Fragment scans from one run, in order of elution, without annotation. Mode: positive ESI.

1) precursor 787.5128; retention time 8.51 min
787.5120 (100), 117.0962 (16), 175.1391 (12), 157.1296 (7), 99.0871 (7), 233.1790 (4), 447.2962 (4), 389.2520 (4), 739.4498 (4), 158.0790 (4), 623.3586 (3), 390.2533 (3), 565.3103 (3), 186.1278 (3), 215.1506 (3), 740.4477 (3), 621.4078 (3), 679.4631 (3), 449.2356 (3), 103.0457 (3), 87.0499 (2), 391.2013 (2)

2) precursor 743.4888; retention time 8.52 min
743.4876 (100), 117.0975 (6), 175.1386 (5), 157.1274 (5), 709.4351 (4), 389.2537 (4), 233.1781 (4), 447.2906 (3), 419.2283 (3), 593.3463 (3), 563.3813 (3), 157.1105 (3), 186.1281 (3), 535.3130 (3), 505.3372 (3), 313.2029 (3), 477.2697 (2), 99.0885 (2), 103.0460 (2), 621.4135 (2), 651.3854 (2), 87.0524 (2)

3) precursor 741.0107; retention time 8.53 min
117.0967 (100), 175.1372 (96), 737.4998 (57), 389.2533 (51), 477.2667 (50), 233.1777 (49), 447.2980 (44), 99.0868 (38), 115.0823 (36), 361.1845 (36), 651.4011 (34), 438.7997 (33), 313.2021 (32), 535.3154 (32), 157.1116 (31), 505.3338 (30), 467.3209 (29), 419.2263 (27), 87.0529 (27), 709.4420 (27), 593.3543 (26), 108.0929 (25)

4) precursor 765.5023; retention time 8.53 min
765.5023 (100), 117.0969 (10), 175.1380 (5), 233.1807 (4), 87.0517 (4), 447.2931 (4), 99.0888 (4), 753.4708 (3), 579.3353 (3), 186.1302 (3), 157.1099 (3), 505.3392 (3), 695.4186 (3), 215.1495 (3), 103.0436 (3), 637.3803 (3), 696.4173 (3), 313.2029 (2), 389.2509 (2), 405.2110 (2), 347.1762 (2), 679.4539 (2)

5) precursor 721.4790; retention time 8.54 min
721.4758 (100), 117.0967 (8), 175.1379 (7), 665.4130 (5), 233.1799 (4), 103.0451 (4), 447.2929 (4), 718.4630 (3), 433.2480 (3), 161.0869 (3), 375.2033 (3), 186.1295 (2), 491.2886 (2), 157.1269 (2), 607.3669 (2), 371.2435 (2), 331.2135 (2), 87.0512 (2), 692.4722 (2), 719.4919 (2), 389.2589 (2), 563.3752 (2)

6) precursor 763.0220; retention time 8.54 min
759.5194 (100), 117.0966 (70), 175.1376 (63), 760.0148 (53), 233.1808 (46), 760.5185 (43), 389.2565 (38), 447.2949 (38), 99.0860 (34), 157.1093 (30), 186.1302 (30), 313.2063 (29), 637.3826 (26), 463.2553 (25), 521.3094 (24), 108.0920 (24), 505.3386 (22), 115.0820 (22), 579.3405 (22), 87.0509 (22), 405.2104 (21), 753.4582 (21)

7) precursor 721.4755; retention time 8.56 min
721.4739 (100), 117.0984 (7), 175.1391 (5), 389.2520 (3), 665.4106 (3), 607.3684 (3), 549.3221 (3), 115.0812 (3), 447.2961 (3), 233.1796 (2), 157.1099 (2), 313.2007 (2), 186.1291 (2), 692.4721 (2), 491.2880 (2), 718.4751 (2), 505.3316 (2), 371.2468 (2), 161.0857 (2), 103.0451 (2), 99.0857 (2), 433.2417 (1)

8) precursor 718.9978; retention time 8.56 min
117.0973 (100), 175.1384 (87), 491.2851 (58), 549.3347 (47), 233.1780 (45), 157.1255 (43), 99.0884 (41), 87.0510 (41), 607.3682 (38), 447.2952 (36), 389.2528 (36), 161.0865 (35), 715.4791 (34), 375.1988 (33), 433.2458 (33), 115.0825 (30), 157.1125 (29), 658.7751 (29), 313.2010 (28), 186.1308 (28), 715.9799 (27), 717.4501 (25)

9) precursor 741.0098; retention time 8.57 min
737.5022 (100), 117.0973 (89), 175.1383 (84), 447.2954 (63), 738.0017 (60), 419.2324 (59), 505.3403 (49), 186.1280 (48), 157.1268 (48), 409.2710 (47), 157.1105 (44), 233.1792 (41), 738.5059 (41), 99.0859 (40), 389.2612 (40), 651.4081 (39), 438.2882 (35), 593.3526 (35), 736.9975 (35), 313.2030 (34), 467.3205 (34), 496.3324 (32)

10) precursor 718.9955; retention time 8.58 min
117.0974 (100), 175.1394 (51), 103.0447 (46), 233.1776 (44), 433.2473 (32), 115.0823 (31), 505.3378 (28), 375.2005 (27), 389.2571 (26), 665.4125 (26), 607.3788 (25), 549.3307 (23), 715.9904 (22), 317.1636 (20), 491.2776 (19), 157.1246 (19), 715.4775 (19), 133.0934 (18), 447.2976 (17), 157.1100 (15), 492.2935 (15), 331.2120 (14)

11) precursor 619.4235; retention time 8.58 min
117.0967 (100), 389.2545 (87), 313.2029 (74), 233.1796 (73), 447.2918 (71), 177.1158 (65), 563.3801 (64), 597.3443 (57), 539.3062 (55), 331.2073 (53), 505.3331 (46), 481.2664 (45), 115.0824 (43), 387.2424 (42), 157.1263 (40), 617.4693 (38), 561.3729 (36), 184.8957 (36), 175.1352 (35)

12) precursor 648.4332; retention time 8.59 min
648.4270 (100), 612.4175 (24), 612.9192 (14), 389.2501 (12), 505.3362 (12), 613.4179 (11), 117.0969 (10), 447.2922 (10), 563.3806 (9), 313.2059 (9), 133.0927 (9), 175.1364 (9), 646.0802 (9), 590.7327 (9), 645.0849 (7), 519.3389 (7), 233.1795 (7), 403.2347 (6), 255.1638 (6), 273.1686 (6), 645.4112 (6), 99.0872 (6)

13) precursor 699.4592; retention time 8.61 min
699.4594 (100), 117.0972 (6), 175.1393 (5), 679.4266 (3), 697.4312 (3), 670.4548 (3), 697.0903 (3), 133.0913 (3), 389.2483 (3), 115.0822 (3), 186.1331 (3), 505.3082 (3), 389.2245 (2), 696.7296 (2), 639.4139 (2), 639.7596 (2), 447.2598 (2), 99.0855 (2), 144.0836 (2), 671.4583 (2), 233.1805 (2), 429.2874 (2)

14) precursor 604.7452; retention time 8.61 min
117.0971 (100), 313.2050 (84), 447.2980 (68), 331.2133 (62), 177.1172 (54), 175.1396 (46), 505.3405 (46), 157.1273 (44), 563.3883 (44), 133.0922 (43), 99.0871 (41), 553.3240 (40), 89.0679 (37), 389.2565 (33), 131.0770 (33), 429.2837 (32), 233.1811 (31), 601.7230 (31), 448.2982 (30), 549.3398 (28), 461.2781 (27), 491.3066 (27)

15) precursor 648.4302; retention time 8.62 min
648.4283 (100), 612.4144 (35), 645.4200 (19), 645.0829 (19), 612.9206 (15), 117.0975 (14), 613.4178 (14), 157.1262 (8), 645.7524 (7), 389.2539 (6), 99.0865 (6), 646.0776 (6), 461.2692 (6), 505.3387 (5), 447.2941 (5), 433.2832 (5), 115.0798 (5), 467.3168 (5), 644.7490 (5), 519.3275 (4), 641.4027 (4), 563.3693 (4)

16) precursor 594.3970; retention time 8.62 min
591.3870 (100), 591.7214 (74), 592.0545 (47), 592.3919 (18), 175.1377 (8), 447.2880 (7), 592.7258 (7), 371.2497 (5), 505.3437 (5), 495.2884 (5), 115.0834 (5), 117.0952 (5), 133.0902 (5), 437.2316 (5), 592.3407 (4), 389.2504 (4), 87.0537 (4), 591.8495 (4), 581.3177 (4), 506.3394 (4), 390.2624 (3), 313.2017 (3)

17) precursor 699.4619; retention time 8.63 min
699.4609 (100), 175.1395 (5), 117.0980 (4), 117.0617 (4), 505.2998 (3), 563.3378 (3), 389.2527 (3), 233.1799 (3), 447.2598 (3), 133.0915 (3), 389.2183 (3), 670.4564 (2), 670.9614 (2), 679.4466 (2), 157.1097 (2), 157.1287 (2), 313.2026 (2), 621.3859 (2), 477.3048 (2), 696.2111 (2), 671.4677 (2), 697.0815 (2)

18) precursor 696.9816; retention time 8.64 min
117.0981 (100), 175.1392 (91), 447.2944 (64), 233.1805 (61), 108.0917 (59), 389.2213 (59), 670.4537 (55), 679.4326 (54), 563.3467 (53), 505.3015 (52), 621.3832 (47), 99.0877 (47), 115.0815 (43), 693.4694 (43), 89.0656 (42), 133.0928 (42), 117.0606 (41), 639.4182 (35), 564.3414 (34), 389.2509 (33), 215.1498 (31), 331.2099 (31)

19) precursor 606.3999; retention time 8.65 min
606.3986 (100), 603.4145 (14), 447.2935 (13), 117.0964 (12), 604.4025 (11), 313.2054 (8), 389.2519 (7), 505.3325 (7), 346.2008 (6), 491.2934 (6), 331.2127 (6), 255.1606 (6), 549.3428 (5), 603.6978 (5), 175.1387 (5), 563.3788 (5), 133.0909 (4), 553.3190 (4), 371.2432 (4), 462.7947 (4), 233.1792 (4), 429.2813 (4)

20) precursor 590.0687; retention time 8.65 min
389.2516 (100), 117.0982 (93), 175.1381 (81), 393.2066 (79), 313.2002 (70), 447.2932 (63), 567.3351 (59), 505.3370 (55), 587.5531 (46), 371.2443 (41), 115.0814 (36), 255.1635 (32), 587.4227 (32), 498.3078 (31), 563.3636 (31), 390.2542 (26), 99.0887 (25), 407.1958 (25), 586.7215 (25)

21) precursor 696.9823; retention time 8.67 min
693.4741 (100), 117.0969 (99), 175.1396 (95), 693.9743 (58), 157.1130 (55), 133.0923 (46), 313.2030 (45), 670.9565 (43), 447.2702 (43), 622.3906 (39), 505.3335 (38), 177.1197 (38), 670.4567 (37), 679.4229 (36), 389.2160 (34), 563.3364 (34), 186.1290 (33), 505.2998 (32), 99.0876 (30), 639.4262 (28), 87.0514 (27), 175.1020 (25)

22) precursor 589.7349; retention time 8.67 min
389.2501 (100), 505.3384 (99), 117.0993 (88), 567.3295 (82), 447.2968 (81), 509.3008 (62), 586.3884 (59), 440.2618 (54), 133.0930 (51), 451.2507 (47), 99.0870 (46), 411.2433 (46), 157.1279 (43), 393.2117 (42), 586.7121 (41), 313.2034 (39), 371.2446 (38), 175.1364 (37), 324.1884 (37), 487.3258 (37), 563.3651 (32), 503.3246 (31)

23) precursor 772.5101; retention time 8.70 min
772.5084 (100), 117.0966 (11), 175.1387 (7), 233.1784 (5), 447.2961 (5), 389.2498 (5), 157.1274 (4), 651.3940 (4), 505.3326 (4), 767.4771 (3), 157.1098 (3), 103.0452 (3), 709.4439 (3), 87.0512 (2), 563.3691 (2), 621.4211 (2), 115.0818 (2), 186.1285 (2), 593.3500 (2), 768.4763 (2), 535.3098 (2), 244.1703 (2)

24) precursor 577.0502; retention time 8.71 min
577.0478 (100), 447.2940 (19), 505.3347 (13), 389.2471 (13), 117.0982 (11), 574.3559 (8), 563.3746 (8), 175.1368 (8), 448.2958 (8), 371.2439 (7), 349.1835 (7), 523.3148 (7), 87.0491 (7), 331.2104 (6), 313.1978 (6), 574.6950 (6), 418.2502 (5), 575.4247 (5), 89.0655 (5), 575.3611 (5), 103.0460 (5)

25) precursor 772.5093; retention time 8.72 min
772.5069 (100), 117.0969 (8), 175.1371 (7), 157.1267 (6), 186.1295 (5), 389.2550 (5), 99.0874 (5), 505.3346 (4), 447.2961 (4), 233.1797 (3), 651.3958 (3), 419.2235 (3), 593.3542 (3), 477.2731 (3), 331.2095 (3), 87.0515 (3), 563.3777 (3), 737.4988 (3), 313.2015 (2), 81.0388 (2), 536.3147 (2), 767.4810 (2)

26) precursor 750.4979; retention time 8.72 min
750.4945 (100), 117.0970 (8), 747.8226 (8), 175.1382 (7), 747.4872 (6), 748.1617 (6), 389.2585 (5), 233.1781 (4), 748.4905 (4), 491.2867 (4), 607.3647 (3), 665.4052 (3), 186.1285 (3), 433.2462 (2), 549.3336 (2), 179.1044 (2), 375.2000 (2), 331.2123 (2), 563.3731 (2), 505.3344 (2), 313.2002 (2), 723.4496 (2)

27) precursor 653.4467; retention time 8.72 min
117.0967 (100), 650.0826 (65), 133.0924 (57), 505.3330 (54), 175.1366 (53), 87.0525 (53), 115.0810 (48), 596.0676 (45), 595.7409 (43), 177.1174 (40), 447.2963 (40), 563.3757 (40), 433.2841 (34), 144.0851 (34), 166.0929 (34), 233.1797 (33), 650.7607 (33), 448.2936 (33), 621.4137 (32), 651.4337 (31), 389.2486 (30), 623.3884 (30)

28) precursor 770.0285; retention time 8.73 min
117.0980 (100), 175.1381 (64), 766.5135 (50), 233.1779 (49), 389.2510 (46), 447.2941 (40), 709.4353 (37), 186.1282 (36), 115.0801 (32), 563.3746 (32), 157.1281 (31), 593.3439 (30), 767.4658 (30), 103.0466 (29), 651.3948 (27), 99.0873 (26), 768.4759 (24), 87.0524 (24), 157.1071 (23), 710.4370 (23), 361.1828 (23), 81.0381 (23)

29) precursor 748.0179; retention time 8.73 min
745.1805 (100), 745.5147 (64), 744.8483 (58), 117.0977 (36), 175.1371 (31), 745.8441 (20), 505.3390 (16), 233.1792 (16), 99.0863 (14), 491.2895 (14), 389.2538 (14), 447.2895 (14), 433.2421 (14), 665.4141 (14), 746.1865 (12), 744.4913 (12), 745.0032 (11), 133.0911 (11), 157.1302 (11), 186.1294 (10), 666.4092 (9), 607.3721 (9)

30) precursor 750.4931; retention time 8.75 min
750.4950 (100), 747.8239 (12), 747.4897 (9), 748.1519 (7), 117.0958 (6), 175.1379 (5), 447.2943 (4), 748.4818 (4), 665.4093 (4), 389.2531 (3), 607.3729 (3), 233.1797 (3), 433.2448 (3), 549.3200 (3), 186.1290 (3), 563.3798 (3), 103.0466 (3), 313.2021 (3), 723.4476 (3), 157.1095 (2), 505.3358 (2), 99.0865 (2)

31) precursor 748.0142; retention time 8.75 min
745.1815 (100), 744.8450 (92), 745.5144 (76), 745.8527 (59), 117.0970 (53), 175.1387 (27), 233.1791 (25), 447.2932 (25), 607.3667 (24), 375.1992 (22), 744.4982 (21), 389.2483 (21), 157.1284 (20), 665.4072 (20), 549.3249 (20), 746.1840 (18), 99.0876 (17), 723.4409 (14), 433.2453 (14), 115.0814 (14), 505.3380 (14), 87.0501 (13)

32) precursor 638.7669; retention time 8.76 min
175.1384 (100), 447.2963 (94), 635.4024 (79), 233.1764 (74), 505.3451 (70), 117.0967 (67), 331.2160 (67), 563.3813 (67), 87.0512 (61), 133.0918 (58), 157.1285 (57), 389.2521 (54), 115.0812 (52), 635.7389 (43), 166.0956 (39), 99.0875 (36), 463.2879 (36), 481.2715 (35), 177.1202 (35), 513.8122 (35), 349.1930 (34), 462.2650 (34)

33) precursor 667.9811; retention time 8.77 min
117.0973 (100), 447.2955 (79), 175.1384 (78), 233.1791 (75), 505.3401 (69), 563.3741 (60), 389.2516 (57), 621.4211 (50), 313.2010 (43), 664.4213 (37), 448.2991 (35), 664.7547 (35), 331.2091 (32), 157.1269 (30), 390.2573 (26), 186.1293 (25), 89.0667 (23), 371.2443 (22), 665.4372 (21), 99.0859 (21), 157.1085 (20), 564.3805 (20)

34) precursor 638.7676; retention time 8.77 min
117.0974 (100), 175.1378 (72), 447.2955 (52), 505.3391 (50), 621.4204 (41), 331.2093 (32), 389.2577 (31), 563.3791 (31), 177.1161 (30), 622.4236 (29), 133.0911 (27), 597.3469 (26), 313.2032 (24), 448.2949 (24), 636.3997 (23), 481.2675 (23), 561.3627 (21), 484.2970 (19), 375.2397 (19), 186.1271 (18), 255.1581 (17), 636.1463 (17)

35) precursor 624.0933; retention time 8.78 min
622.0280 (100), 117.0979 (99), 175.1365 (75), 447.2999 (67), 621.4162 (62), 389.2567 (54), 505.3337 (50), 115.0827 (39), 563.3774 (36), 157.1283 (34), 233.1774 (34), 622.4255 (30), 621.0638 (28), 331.2107 (26), 463.2906 (25), 89.0666 (24), 144.0813 (24), 611.3576 (22), 620.7346 (21), 390.2597 (21), 375.2288 (21), 134.0959 (20)

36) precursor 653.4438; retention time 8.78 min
389.2516 (100), 175.1392 (87), 650.0869 (79), 447.2867 (78), 87.0517 (63), 117.0970 (62), 621.4252 (60), 157.1297 (57), 133.0929 (54), 505.3385 (51), 313.2044 (48), 233.1812 (41), 650.4094 (41), 525.2949 (41), 641.3662 (41), 563.3797 (40), 651.4183 (38), 177.1149 (37), 535.3406 (36), 564.3746 (36), 108.0908 (35), 331.2125 (33)

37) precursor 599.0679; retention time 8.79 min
596.0594 (100), 596.3956 (84), 596.7288 (46), 597.0589 (34), 447.2929 (26), 117.0966 (21), 175.1402 (20), 597.3965 (19), 389.2532 (17), 505.3446 (14), 157.1259 (10), 133.0905 (10), 425.2544 (9), 331.2150 (9), 595.3481 (8), 421.1995 (8), 565.3716 (8), 313.2023 (7), 577.3801 (7), 454.7701 (7), 87.0481 (7), 215.1330 (6)

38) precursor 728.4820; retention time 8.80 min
728.4816 (100), 117.0979 (9), 175.1375 (4), 389.2134 (4), 99.0872 (4), 233.1786 (4), 679.4281 (4), 115.0810 (4), 157.1279 (4), 505.3287 (4), 389.2532 (3), 563.3777 (3), 447.2881 (3), 563.3345 (3), 621.3700 (3), 447.2570 (3), 117.0600 (3), 186.1290 (3), 133.0925 (3), 506.3138 (2), 699.9744 (2), 87.0532 (2)

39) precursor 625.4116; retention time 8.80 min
625.4087 (100), 117.0979 (19), 389.2544 (13), 447.2958 (12), 505.3294 (9), 175.1375 (8), 331.2116 (7), 563.3819 (7), 623.7114 (7), 622.0308 (6), 491.3047 (5), 623.4114 (5), 623.0472 (5), 611.3618 (5), 570.7151 (5), 404.2428 (5), 313.1994 (5), 89.0662 (4), 553.3248 (4), 157.1281 (4), 621.4200 (4), 437.2342 (4)

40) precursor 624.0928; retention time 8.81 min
389.2531 (100), 622.0286 (98), 447.2940 (79), 175.1392 (75), 505.3343 (68), 117.0968 (58), 563.3802 (56), 437.2365 (53), 621.4156 (53), 133.0908 (49), 233.1770 (39), 553.3206 (34), 611.3646 (32), 331.2119 (28), 89.0660 (28), 313.1941 (27), 491.3057 (26), 177.1142 (25), 578.8727 (23), 448.2944 (23), 621.0696 (23), 549.3442 (23)

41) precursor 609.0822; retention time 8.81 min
117.0968 (100), 175.1386 (84), 447.2962 (64), 505.3242 (57), 133.0910 (54), 389.2527 (50), 469.2927 (48), 382.2256 (45), 411.2486 (43), 188.1108 (43), 115.0823 (42), 89.0678 (40), 606.3857 (38), 393.2138 (37), 451.2517 (35), 440.2601 (34), 605.7220 (30), 585.8702 (30), 448.3072 (29), 157.1277 (28), 331.2173 (27), 563.3769 (26)

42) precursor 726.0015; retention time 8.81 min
117.0971 (100), 175.1387 (84), 233.1783 (47), 447.2936 (39), 157.1261 (32), 722.7942 (28), 563.3705 (26), 117.0603 (25), 722.9888 (24), 722.4926 (24), 447.2586 (24), 115.0825 (23), 621.3836 (23), 233.1448 (23), 679.4225 (22), 703.7980 (22), 723.1327 (22), 313.1972 (21), 371.2435 (19), 505.2987 (19), 389.2499 (19), 389.2188 (18)

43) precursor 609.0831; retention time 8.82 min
117.0970 (100), 389.2547 (81), 447.2932 (66), 563.3774 (62), 505.3326 (57), 393.2132 (53), 175.1369 (51), 133.0926 (36), 313.2020 (35), 99.0864 (32), 440.2733 (31), 89.0664 (31), 605.7166 (28), 606.3862 (27), 451.2462 (27), 567.3311 (27), 157.1272 (26), 115.0801 (26), 331.2108 (26), 448.2923 (25), 429.2744 (23), 425.2700 (21)

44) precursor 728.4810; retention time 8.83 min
728.4811 (100), 117.0971 (8), 175.1379 (7), 389.2531 (6), 233.1762 (5), 505.3372 (5), 117.0608 (4), 99.0874 (4), 679.4281 (4), 447.2518 (3), 157.1234 (3), 447.2934 (3), 157.1122 (3), 703.7916 (3), 621.3852 (2), 186.1308 (2), 429.2841 (2), 313.1991 (2), 563.3835 (2), 699.4811 (2), 563.3459 (2), 699.9913 (2)

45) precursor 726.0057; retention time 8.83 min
175.1371 (100), 117.0962 (90), 389.2493 (69), 447.2905 (48), 722.4915 (37), 233.1798 (37), 99.0871 (36), 108.0920 (35), 505.2983 (33), 563.3792 (33), 115.0805 (32), 157.1295 (31), 505.3326 (31), 699.4664 (31), 157.1071 (27), 117.0604 (27), 186.1281 (27), 331.2146 (24), 621.3927 (23), 722.9886 (22), 506.3375 (20), 679.4310 (20)

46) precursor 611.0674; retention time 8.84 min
611.0709 (100), 389.2498 (13), 447.2924 (11), 117.0966 (10), 505.3351 (9), 175.1384 (8), 331.2119 (8), 563.3821 (8), 87.0502 (8), 133.0934 (7), 393.2103 (7), 448.2954 (6), 411.2437 (5), 233.1789 (5), 371.2453 (5), 382.2308 (5), 608.3795 (5), 313.2010 (5), 509.2836 (4), 469.7850 (4), 506.3402 (4), 89.0672 (4)

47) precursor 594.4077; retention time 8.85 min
505.3260 (100), 117.0970 (85), 447.2868 (83), 175.1390 (67), 331.2116 (64), 389.2545 (56), 563.3746 (53), 371.2433 (37), 133.0920 (36), 349.1837 (34), 476.3044 (33), 523.3108 (33), 89.0671 (31), 448.3000 (31), 581.3548 (31), 313.1977 (26), 291.2226 (25), 157.1280 (23), 87.0501 (22), 591.3644 (22), 506.3307 (21), 391.2417 (21)

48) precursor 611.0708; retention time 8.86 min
611.0695 (100), 447.2917 (11), 389.2549 (10), 99.0870 (9), 567.3370 (7), 509.2963 (7), 331.2137 (7), 117.0974 (6), 505.3387 (6), 313.2002 (6), 393.2130 (6), 563.3801 (6), 608.0460 (6), 87.0534 (6), 157.1088 (6), 175.1365 (5), 133.0923 (5), 103.0457 (4), 440.2696 (4), 177.1173 (4), 448.3031 (4), 469.2878 (4)

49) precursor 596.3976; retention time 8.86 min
596.3931 (100), 389.2552 (14), 117.0970 (13), 505.3366 (11), 447.2954 (9), 563.3763 (8), 133.0926 (8), 331.2139 (8), 175.1382 (6), 313.2023 (6), 371.2445 (6), 593.3784 (5), 581.3484 (5), 351.2299 (4), 349.1858 (4), 390.2584 (4), 425.2639 (4), 407.2235 (4), 87.0494 (4), 505.8173 (4), 380.2448 (4), 476.2972 (4)

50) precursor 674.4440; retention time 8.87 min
674.4442 (100), 670.9597 (92), 671.4586 (62), 671.9639 (18), 133.0919 (17), 117.0962 (13), 175.1384 (9), 87.0505 (8), 641.4360 (8), 670.4537 (8), 99.0882 (7), 177.1174 (6), 521.3268 (6), 672.4577 (6), 671.7444 (6), 89.0673 (6), 371.2344 (5), 477.3037 (5), 305.1598 (5), 639.3873 (5), 115.0842 (5), 166.0968 (5)

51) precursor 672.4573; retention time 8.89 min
670.4591 (100), 669.4480 (23), 669.9521 (18), 175.1381 (11), 133.0921 (8), 117.0975 (8), 447.2926 (5), 614.7473 (5), 115.0821 (4), 669.7727 (4), 670.7003 (4), 670.0994 (4), 363.2012 (4), 435.2570 (4), 89.0674 (4), 669.0573 (4), 99.0868 (4), 157.1295 (4), 563.3792 (4), 669.0970 (4), 670.3383 (3), 166.0969 (3)

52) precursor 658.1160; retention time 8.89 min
117.0975 (100), 175.1375 (88), 133.0924 (83), 655.1002 (63), 505.3416 (57), 654.7593 (54), 177.1191 (53), 447.2956 (48), 389.2519 (47), 655.4520 (42), 115.0805 (42), 89.0667 (38), 393.2127 (36), 419.2663 (36), 233.1794 (33), 623.4098 (32), 653.4046 (31), 600.4050 (30), 463.2921 (30), 537.3265 (30), 581.3505 (29), 655.4153 (29)

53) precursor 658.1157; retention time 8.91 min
117.0972 (100), 133.0915 (52), 447.2936 (47), 655.0958 (42), 89.0663 (38), 563.3746 (38), 175.1411 (32), 99.0847 (31), 389.2545 (31), 157.1259 (31), 655.4247 (30), 505.3395 (29), 233.1830 (28), 177.1179 (26), 506.3399 (25), 87.0519 (25), 637.4073 (23), 115.0811 (23), 654.7635 (22), 593.3738 (21), 81.0392 (20), 371.2452 (20)

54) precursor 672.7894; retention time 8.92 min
670.4580 (100), 670.9590 (68), 669.4438 (19), 669.9522 (19), 117.0966 (17), 447.2933 (14), 505.3351 (11), 371.2398 (10), 133.0913 (9), 563.3740 (9), 389.2548 (8), 641.3673 (8), 99.0863 (8), 669.7671 (8), 670.6931 (8), 615.0800 (7), 87.0535 (6), 115.0817 (6), 175.1405 (6), 477.2956 (6), 233.1808 (6), 621.4167 (6)

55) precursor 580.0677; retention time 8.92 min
389.2556 (100), 299.1434 (78), 447.2968 (77), 87.0528 (72), 505.3380 (65), 117.0978 (44), 233.1802 (40), 175.1378 (38), 363.2001 (35), 305.1621 (34), 563.3782 (34), 419.2287 (31), 483.2978 (31), 177.1175 (31), 255.1610 (29), 313.2012 (28), 512.8315 (28), 576.7091 (28), 338.2084 (25), 503.3161 (24), 115.0800 (22)

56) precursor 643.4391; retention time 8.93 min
117.0966 (100), 175.1386 (93), 133.0915 (84), 640.4191 (82), 640.0853 (78), 505.3359 (70), 447.2906 (67), 99.0875 (64), 391.2329 (51), 563.3748 (46), 389.2524 (46), 87.0499 (44), 313.2004 (42), 177.1207 (41), 89.0660 (41), 115.0819 (40), 463.2856 (37), 640.7545 (36), 331.2103 (34), 641.4255 (34), 419.2627 (33), 496.3362 (33)

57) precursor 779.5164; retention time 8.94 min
779.5179 (100), 117.0968 (10), 505.3363 (7), 737.4962 (6), 175.1378 (6), 447.2972 (6), 563.3790 (6), 621.4166 (5), 460.3013 (5), 607.3709 (5), 157.1263 (5), 409.2658 (4), 467.3100 (4), 157.1085 (4), 389.2530 (4), 723.4719 (4), 186.1286 (4), 549.3303 (4), 431.2823 (4), 489.3262 (4), 433.2436 (3), 99.0881 (3)

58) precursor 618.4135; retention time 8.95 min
615.7392 (100), 615.4079 (73), 616.0726 (51), 616.4100 (36), 447.2975 (25), 117.0967 (23), 87.0519 (23), 505.3357 (19), 389.2492 (18), 99.0870 (14), 313.1994 (14), 233.1804 (13), 595.3347 (13), 363.1670 (13), 425.2547 (11), 175.1369 (10), 331.2124 (10), 371.2405 (10), 479.2489 (10), 483.2942 (10), 609.3504 (10), 115.0822 (10)

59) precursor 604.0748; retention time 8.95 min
117.0968 (100), 601.0604 (92), 600.7377 (82), 389.2563 (81), 447.2914 (75), 175.1390 (67), 601.4006 (57), 133.0930 (56), 313.2019 (49), 87.0505 (48), 505.3418 (47), 519.3145 (47), 331.2121 (44), 390.2508 (44), 429.2853 (36), 103.0457 (36), 601.7324 (35), 493.2566 (34), 563.3793 (33), 233.1772 (33), 108.0924 (32), 509.2949 (32)

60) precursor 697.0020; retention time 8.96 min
117.0974 (100), 447.2932 (95), 389.2519 (76), 175.1386 (73), 505.3383 (72), 563.3770 (66), 233.1791 (63), 621.4220 (56), 186.1290 (40), 679.4599 (38), 313.2009 (38), 157.1278 (28), 87.0509 (26), 115.0813 (25), 693.7921 (24), 157.1085 (23), 564.3809 (22), 506.3366 (22), 680.4678 (21), 291.2197 (21), 693.4550 (20), 448.3030 (20)

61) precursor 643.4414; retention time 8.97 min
117.0978 (100), 175.1374 (52), 133.0918 (49), 447.2997 (48), 389.2555 (46), 563.3765 (44), 621.4144 (40), 611.3632 (37), 115.0820 (34), 331.2101 (31), 640.4205 (29), 505.3296 (29), 177.1179 (27), 89.0671 (24), 462.2829 (24), 607.4071 (23), 99.0866 (23), 491.3174 (21), 495.2844 (21), 549.3433 (20), 371.2432 (19), 233.1807 (19)

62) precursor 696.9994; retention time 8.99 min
693.7919 (100), 117.0969 (87), 175.1394 (77), 694.1244 (77), 693.4567 (68), 505.3365 (66), 447.2952 (65), 621.4192 (57), 389.2484 (56), 563.3726 (55), 233.1792 (42), 694.4587 (39), 115.0811 (37), 679.4642 (35), 157.1296 (34), 448.2975 (26), 331.2128 (24), 506.3365 (23), 99.0886 (23), 157.1100 (22), 694.8011 (22), 371.2419 (21)

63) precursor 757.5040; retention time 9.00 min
757.5029 (100), 117.0975 (17), 175.1377 (13), 389.2555 (9), 447.2980 (9), 186.1290 (8), 505.3307 (7), 157.1278 (6), 233.1777 (6), 737.4918 (6), 621.4138 (5), 563.3779 (5), 467.3173 (5), 115.0809 (5), 99.0871 (4), 313.2029 (4), 679.4429 (4), 496.3253 (4), 117.0618 (4), 563.3394 (4), 447.2568 (4), 438.2901 (3)

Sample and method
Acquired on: impact
Run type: pooled QC
Method: LC-MS C18 positive ESI, maXis Impact
Keywords: Chagas, fecal, Trypanosoma cruzi
Repository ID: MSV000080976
